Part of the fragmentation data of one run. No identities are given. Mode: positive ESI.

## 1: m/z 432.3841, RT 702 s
strong (>30%): 93.0700 133.1013 151.1120 168.1385
medium (5-30%): 81.0701 91.0543 98.0965 105.0700 107.0857 109.1013 110.0966 150.1280 282.2791
weak (<5%): 83.0857 95.0856 97.1013 136.1122 247.2421

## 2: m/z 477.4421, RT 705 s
strong (>30%): 196.1699
medium (5-30%): 81.0701 93.0700 133.1011 151.1125 213.1964
weak (<5%): 95.0855 168.1387 282.2793 460.4138

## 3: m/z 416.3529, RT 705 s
strong (>30%): 93.0700 154.1229 416.3481
medium (5-30%): 81.0703 91.0542 95.0857 109.1015 110.0966 119.0857 121.1012 134.0968 135.0804 135.1170 136.1123 137.0966 152.1068 375.2729
weak (<5%): 107.0856

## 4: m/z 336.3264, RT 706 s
strong (>30%): 81.0701 83.0858 95.0856 97.1014 109.1013 121.1014 123.1169 135.1169 301.2888 319.3001 336.3255
medium (5-30%): 93.0700 107.0856 111.1170 114.0916 133.1012 137.1330 147.1172

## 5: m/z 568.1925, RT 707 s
strong (>30%): 91.0575 237.0798 285.0098 299.0617 355.0706
medium (5-30%): 149.0457 167.0560 223.0641 225.0434 239.0952 281.0515 283.0310 297.0822 344.9763 359.0289 371.1019 373.0816 415.0369

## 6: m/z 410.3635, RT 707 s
strong (>30%): 140.1072 172.1335
medium (5-30%): 95.0857 97.1014
weak (<5%): 81.0700 122.0965 123.0805

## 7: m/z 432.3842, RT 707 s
strong (>30%): 93.0700 133.1013 151.1120 168.1386
medium (5-30%): 81.0701 91.0544 105.0700 110.0966 150.1280 282.2792 432.3842
weak (<5%): 83.0858 95.0856 97.1013 107.0857 109.1014 247.2422 265.2529

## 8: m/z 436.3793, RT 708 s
strong (>30%): 140.1072 172.1335
medium (5-30%): 95.0857 97.1013 123.0806
weak (<5%): 81.0702 112.1122 122.0965

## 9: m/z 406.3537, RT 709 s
strong (>30%): 117.0548
medium (5-30%): 87.0443 103.0755 119.0705 179.0917 406.3486
weak (<5%): 85.1014 89.0599 103.0391 107.0705 147.0654 389.3265

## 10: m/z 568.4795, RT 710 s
strong (>30%): 89.0599 133.0862
medium (5-30%): 85.1015 97.1015 111.1168 177.1124 327.2016 551.4525
weak (<5%): 83.0858 87.0442 107.0706 117.0912 221.1394 283.1758 313.3097 357.3356 447.3474

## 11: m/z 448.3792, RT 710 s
strong (>30%): 93.0701 107.0857 135.0807 152.1073 167.1071 184.1336
medium (5-30%): 79.0545 81.0702 91.0543 95.0856 109.0649 141.0912 166.1232 186.1490 282.2790
weak (<5%): 99.0804 124.1126 154.1234

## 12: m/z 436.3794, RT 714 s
strong (>30%): 140.1072 172.1335 172.1698
medium (5-30%): 81.0702 89.0599 95.0857 97.1013
weak (<5%): 112.1123 122.0965 123.0805 133.0861 154.1592 195.1229

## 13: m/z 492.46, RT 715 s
strong (>30%): 210.1856 211.1890
medium (5-30%): 227.2122 228.2156 475.4348 492.4575
weak (<5%): 81.0701 95.0856 109.1013

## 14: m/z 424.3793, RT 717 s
strong (>30%): 154.1229 186.1492
medium (5-30%): 109.1014
weak (<5%): 95.0857 119.0858 137.0964

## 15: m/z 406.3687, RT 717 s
strong (>30%): 110.0966 125.0963
medium (5-30%): 93.0701 95.0857 142.1229 374.3423
weak (<5%): 124.1125

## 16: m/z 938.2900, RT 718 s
strong (>30%): 91.0576 237.0797 285.0096 299.0619 355.0711 359.0293 429.0883
medium (5-30%): 114.0735 149.0450 167.0558 223.0644 225.0428 239.0963 281.0512 371.1028 373.0808
weak (<5%): 303.0195 342.9971

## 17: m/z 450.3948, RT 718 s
strong (>30%): 154.1229 186.1491
medium (5-30%): 109.1014 450.3980
weak (<5%): 81.0702 95.0857 111.1170 119.0857 137.0963 418.3685

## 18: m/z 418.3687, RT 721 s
strong (>30%): 137.0963 154.1229
medium (5-30%): 79.0544 81.0701 85.0651 93.0701 95.0856 105.0700 109.1015 119.0858 122.0966 124.1124 136.1123 282.2789 400.3568
weak (<5%): 83.0857 91.0544 97.1011

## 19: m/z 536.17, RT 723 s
strong (>30%): 167.0556 299.0616
medium (5-30%): 91.0575 149.0451 225.0432 239.0952 281.0508 283.0304 344.9770 359.0290 415.0372
weak (<5%): 221.0846 223.0641 503.1079

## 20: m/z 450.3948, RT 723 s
strong (>30%): 154.1228 186.1490
medium (5-30%): 109.1013 450.3968
weak (<5%): 95.0856 119.0857 137.0962 418.3685

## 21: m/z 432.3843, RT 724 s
strong (>30%): 119.0858 136.1123 168.1387
medium (5-30%): 91.0541 93.0700 95.0856 107.0858 110.0966 133.1012 151.1120 282.2781 400.3598
weak (<5%): 81.0700 83.0855 109.1012 121.1013 123.1168 150.1281

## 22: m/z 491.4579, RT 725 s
strong (>30%): 210.1856
medium (5-30%): 182.1542 227.2122
weak (<5%): 81.0701 95.0856 109.1013 199.1806 474.4327

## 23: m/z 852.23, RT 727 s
strong (>30%): 91.0575 223.0640 225.0430 285.0094 299.0622 355.0704 359.0298 418.9957
medium (5-30%): 149.0451 167.0556 281.0515 283.0292 344.9767 371.1032 373.0824 415.0385 429.0900 489.0580

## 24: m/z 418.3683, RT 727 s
strong (>30%): 93.0701 119.0857 136.1123 154.1229 418.3626
medium (5-30%): 81.0702 91.0544 95.0857 109.1014 110.0967 111.0807 137.0963 282.2792
weak (<5%): 83.0857 97.1012 121.1012 135.1169 400.3584

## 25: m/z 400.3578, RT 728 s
strong (>30%): 119.0857 136.1123
medium (5-30%): 91.0544 93.0700
weak (<5%): 282.2796 400.3557

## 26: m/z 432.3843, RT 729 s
strong (>30%): 93.0700 119.0856 136.1122 151.1119 168.1385
medium (5-30%): 91.0543 400.3578 432.3850
weak (<5%): 81.0701 95.0855 108.0808 109.0649 110.0965 117.0699 121.1013 123.0805 125.0962 138.1278

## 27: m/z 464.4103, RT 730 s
strong (>30%): 119.0857 136.1123 168.1386
medium (5-30%): 81.0702 91.0544 93.0700 110.0962 121.1017 125.0964 133.1018 151.1118 200.1644 282.2796 432.3843
weak (<5%): 95.0857 105.0702 396.1906 400.3608

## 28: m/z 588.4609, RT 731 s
strong (>30%): 588.4575
medium (5-30%): 385.1757 556.4352
weak (<5%): 217.7482 224.9007 283.2626 320.8201 329.2637 440.9423 453.1673 524.4064 553.7252

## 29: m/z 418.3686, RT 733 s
strong (>30%): 93.0700 154.1229
medium (5-30%): 91.0544 95.0857 109.1014 110.0966 119.0857 136.1123 137.0963 282.2793 418.3641
weak (<5%): 81.0701 83.0858 85.0650 97.1012 111.0807 247.2422 265.2529

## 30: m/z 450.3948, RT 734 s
strong (>30%): 126.0916 136.1126 154.1230 158.1180 186.1491 186.1853
medium (5-30%): 81.0702 83.0858 93.0701 95.0858 98.0966 109.1016 111.0806 119.0855 140.1077 151.1119 168.1389 418.3697

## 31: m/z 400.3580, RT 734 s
strong (>30%): 119.0858 136.1124
medium (5-30%): 91.0544 93.0701
weak (<5%): 282.2793

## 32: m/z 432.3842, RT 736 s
strong (>30%): 93.0701 119.0858 136.1124 151.1121 168.1387
medium (5-30%): 91.0544 110.0966 150.1282 400.3585
weak (<5%): 81.0702 95.0856 107.0858 108.0810 109.0651 117.0701 121.1015 133.1014 138.1281

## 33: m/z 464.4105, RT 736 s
strong (>30%): 168.1387 200.1649 464.4173
medium (5-30%): 119.0858 136.1124 432.3849
weak (<5%): 81.0702 91.0545 93.0700 95.0856 133.1013 151.1120 154.1229

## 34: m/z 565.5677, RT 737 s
strong (>30%): 281.2953 282.2793 309.3266 310.3105
medium (5-30%): 299.3056 327.3373 565.5668

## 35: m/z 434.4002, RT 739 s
strong (>30%): 93.0701 133.1014 151.1121 168.1386 284.2950
medium (5-30%): 81.0703 95.0858 105.0703 107.0858 110.0965 121.1016 135.1174 138.1281 150.1281 152.1440 153.1279 170.1548
weak (<5%): 109.1017

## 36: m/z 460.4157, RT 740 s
strong (>30%): 93.0701 133.1014 151.1120 168.1386
medium (5-30%): 81.0702 91.0544 98.0965 105.0700 107.0858 109.1012 110.0966 150.1280 310.3105
weak (<5%): 83.0858 95.0858 97.1014 275.2737 293.2834

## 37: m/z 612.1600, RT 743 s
strong (>30%): 223.0642 299.0619 355.0708
medium (5-30%): 91.0576 225.0435 281.0512 283.0302 285.0098 297.0828 357.0691 373.0810
weak (<5%): 167.0559 227.0224 239.0949 268.9789 287.0078 301.0606 356.0702

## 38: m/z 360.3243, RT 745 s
strong (>30%): 200.1472 268.3000 360.3241
medium (5-30%): 76.0219 88.0218 91.0541 182.9512 248.1142 257.0450 262.0922 286.2665 293.2774 312.2728

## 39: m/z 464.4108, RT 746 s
strong (>30%): 140.1072 172.1336
medium (5-30%): 95.0857 97.1014
weak (<5%): 81.0702 122.0967 123.0806 200.2014

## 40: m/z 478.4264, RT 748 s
strong (>30%): 182.1543 214.1806
medium (5-30%): 81.0702 446.4002
weak (<5%): 84.0810 95.0858 119.0859 135.1168 147.1169

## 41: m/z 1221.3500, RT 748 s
strong (>30%): 91.0575 167.0560 225.0437 285.0098 299.0617 300.0623 355.0706 356.0721 359.0294 360.0298
medium (5-30%): 149.0451 239.0952 268.9780 281.0514 286.0108 371.1010 429.0894 430.0876

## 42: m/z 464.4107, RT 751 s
strong (>30%): 140.1072 172.1335 200.2011
medium (5-30%): 81.0702 95.0857 97.1014 168.1386
weak (<5%): 109.1015 122.0968 123.0807 123.1166 136.1124

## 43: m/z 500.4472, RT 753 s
strong (>30%): 93.0701 145.1014 159.1166 161.1328 201.1640 219.1747 236.2015
medium (5-30%): 81.0701 91.0543 95.0856 105.0700 107.0854 110.0967 119.0857 121.1013 173.1328 219.1386 282.2788

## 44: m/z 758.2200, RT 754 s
strong (>30%): 91.0575 167.0557 299.0618 359.0293
medium (5-30%): 149.0452 221.0849 225.0434 239.0953 281.0510 283.0304 285.0098 344.9771 355.0708 415.0372 429.0896 503.1089
weak (<5%): 341.0180 342.9986

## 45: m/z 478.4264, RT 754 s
strong (>30%): 182.1543 214.1805
medium (5-30%): 446.4005 478.4309
weak (<5%): 81.0701 84.0811 95.0857 147.1166

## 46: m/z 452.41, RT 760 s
strong (>30%): 154.1230 186.1492
medium (5-30%): 109.1014
weak (<5%): 95.0857 119.0858 137.0962

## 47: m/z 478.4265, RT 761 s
strong (>30%): 154.1229 186.1492
medium (5-30%): 109.1014 478.4295
weak (<5%): 81.0701 95.0857 111.1169 119.0858 137.0962 182.1539 214.1800 429.3731 446.4001

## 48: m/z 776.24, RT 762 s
strong (>30%): 91.0576 167.0558 225.0436 237.0796 285.0099 299.0618 355.0708 359.0297
medium (5-30%): 149.0452 223.0643 238.0794 239.0741 281.0517 371.0612 371.1077 415.0378 429.0896 445.0825

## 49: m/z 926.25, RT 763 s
strong (>30%): 91.0575 223.0639 225.0436 285.0100 299.0617 355.0709 359.0293
medium (5-30%): 149.0451 167.0555 281.0515 357.0678 360.0289 361.0271 371.1045 415.0364 429.0896 445.0837 447.0811

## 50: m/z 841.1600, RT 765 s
strong (>30%): 91.0575 841.1561
medium (5-30%): 167.0559 169.0525 357.0684 420.9933
weak (<5%): 93.0541 149.0452 199.0186 227.2005 270.9745 285.0103 287.0047 288.0067 356.0730 661.9610

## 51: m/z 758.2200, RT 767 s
strong (>30%): 91.0575 167.0556 239.0953 299.0617 359.0290
medium (5-30%): 149.0452 221.0847 225.0435 281.0508 283.0302 285.0098 344.9769 355.0702 415.0376 429.0890
weak (<5%): 227.0219 342.9986 503.1076

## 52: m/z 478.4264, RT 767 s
strong (>30%): 154.1229 186.1491 478.4317
medium (5-30%): 109.1014 446.4001
weak (<5%): 81.0699 95.0855 137.0965

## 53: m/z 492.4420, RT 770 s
strong (>30%): 196.1699 228.1962
medium (5-30%): 460.4163
weak (<5%): 81.0700 83.0856 95.0858 107.0855 117.0549 161.1332 178.1595

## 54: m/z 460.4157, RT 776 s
strong (>30%): 93.0701 119.0857 136.1123 151.1120 168.1386 460.4092
medium (5-30%): 81.0703 91.0544 95.0857 138.1281 428.3895
weak (<5%): 105.0703 107.0854 109.0652 109.1017 110.0964 125.0965 133.1016

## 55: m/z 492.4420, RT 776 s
strong (>30%): 196.1699 228.1963
medium (5-30%): 95.0860 119.0857 136.1125 460.4170
weak (<5%): 81.0702 91.0544 93.0702 109.1014

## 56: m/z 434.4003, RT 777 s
strong (>30%): 93.0700 119.0857 136.1123 151.1120 168.1386
medium (5-30%): 91.0544 284.2951 402.3736
weak (<5%): 95.0854 108.0807 109.0647 110.0963 117.0694 123.0804 125.0960 138.1280

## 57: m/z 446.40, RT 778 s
strong (>30%): 93.0701 119.0857 154.1229
medium (5-30%): 81.0703 91.0542 95.0857 109.1014 110.0965 111.0807 133.1014 136.1124 137.0963 310.3112
weak (<5%): 83.0856 105.0699 107.0856 121.1014 165.1279

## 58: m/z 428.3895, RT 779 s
strong (>30%): 119.0858
medium (5-30%): 91.0544 93.0701 136.1124
weak (<5%): 310.3114

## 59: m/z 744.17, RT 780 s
strong (>30%): 91.0575 167.0557 239.0953 299.0617 418.9958 489.0559 534.9714
medium (5-30%): 149.0450 221.0842 225.0435 281.0522 285.0106 344.9772 355.0701 400.9851 415.0380 460.9517 478.9613

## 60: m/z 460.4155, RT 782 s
strong (>30%): 93.0701 119.0857 136.1123 151.1121 168.1386
medium (5-30%): 81.0701 91.0545 133.1017 428.3901
weak (<5%): 79.0547 107.0858 109.0649 138.1278

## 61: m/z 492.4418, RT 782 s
strong (>30%): 168.1387 200.1648
medium (5-30%): 93.0700 95.0857 119.0857 136.1124 154.1229 196.1699 228.1959 256.2638 460.4161
weak (<5%): 81.0702 83.0861 91.0544 109.1015 442.4067

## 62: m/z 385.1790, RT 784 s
strong (>30%): 90.9768 385.1791
medium (5-30%): 236.9079
weak (<5%): 238.9065

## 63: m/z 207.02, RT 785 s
strong (>30%): 115.9643
medium (5-30%): 116.9720 133.9748 156.9911 165.9914 184.0018

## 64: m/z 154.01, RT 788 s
strong (>30%): 84.9599 90.0009 101.0115 112.9668
medium (5-30%): 89.0021 98.0074 99.0060 99.9872 102.9704 112.9782 113.0170 113.9640 117.9976 119.9574 130.9777 130.9893 141.9589 148.9780

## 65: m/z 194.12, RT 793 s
strong (>30%): 135.0443 194.1179
medium (5-30%): 111.9686 129.9794 141.9709 170.9733
weak (<5%): 107.0493 170.9579

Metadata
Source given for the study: environmental samples
MS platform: Q Exactive
Preparation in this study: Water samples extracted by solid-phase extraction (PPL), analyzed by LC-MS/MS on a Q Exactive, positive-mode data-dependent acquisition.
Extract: solid-phase extraction (PPL)
Material: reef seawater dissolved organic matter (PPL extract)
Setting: coral reef, Moorea
Data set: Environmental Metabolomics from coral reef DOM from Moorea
